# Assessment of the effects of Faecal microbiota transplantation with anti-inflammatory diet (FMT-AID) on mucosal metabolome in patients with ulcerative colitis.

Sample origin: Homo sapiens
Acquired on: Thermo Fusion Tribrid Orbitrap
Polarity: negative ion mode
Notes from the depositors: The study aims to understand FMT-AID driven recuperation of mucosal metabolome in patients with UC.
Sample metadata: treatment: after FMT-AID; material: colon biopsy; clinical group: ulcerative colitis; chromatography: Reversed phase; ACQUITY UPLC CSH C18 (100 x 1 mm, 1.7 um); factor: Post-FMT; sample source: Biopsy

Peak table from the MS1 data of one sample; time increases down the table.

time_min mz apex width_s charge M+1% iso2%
5.34 167.0325 7.0e4 9 - - -
5.34 213.0381 4.8e4 9 - - -
5.34 229.0031 3.4e4 5 - - -
5.34 83.0501 2.7e4 9 - - -
5.34 101.0606 2.2e4 7 - - -
5.34 239.0926 2.1e4 9 - - -
5.34 257.0569 1.8e4 27 - - -
5.34 412.2205 1.3e4 7 - - -
5.34 274.0313 1.3e4 9 - - -
5.34 203.0562 1.2e4 7 - - -
5.34 201.0769 1.0e4 41 - - -
5.34 253.0720 1.0e4 16 - - -
5.37 229.1558 1.5e5 9 1 12 -
5.37 153.0304 8.1e4 9 - - -
5.37 615.2635 4.3e4 7 - - -
5.37 705.3946 2.3e4 7 - - -
5.37 359.1938 2.2e4 11 - - -
5.37 338.1361 2.2e4 9 - - -
5.37 583.3215 1.1e4 7 - - -
5.37 322.1409 1.1e4 21 - - -
5.40 306.0419 1.5e5 12 1 13 -
5.40 333.0407 1.4e5 7 1 13 -
5.40 339.0576 1.1e5 11 1 18 -
5.40 160.0767 1.1e5 12 - - -
5.40 407.1727 8.4e4 7 - - -
5.40 429.1546 7.8e4 7 - - -
5.40 235.1089 7.7e4 11 - - -
5.40 394.0106 5.1e4 7 - - -
5.40 254.0671 4.4e4 9 - - -
5.40 348.0052 3.8e4 7 - - -
5.40 401.0280 3.8e4 9 - - -
5.40 393.1781 3.6e4 9 - - -
5.40 195.0411 3.0e4 30 - - -
5.40 323.0324 2.4e4 9 - - -
5.40 298.1411 2.4e4 7 - - -
5.40 407.0452 2.3e4 7 - - -
5.40 368.0128 2.1e4 11 - - -
5.40 217.0619 2.0e4 12 - - -
5.40 261.0414 1.9e4 7 - - -
5.40 443.9931 1.8e4 7 - - -
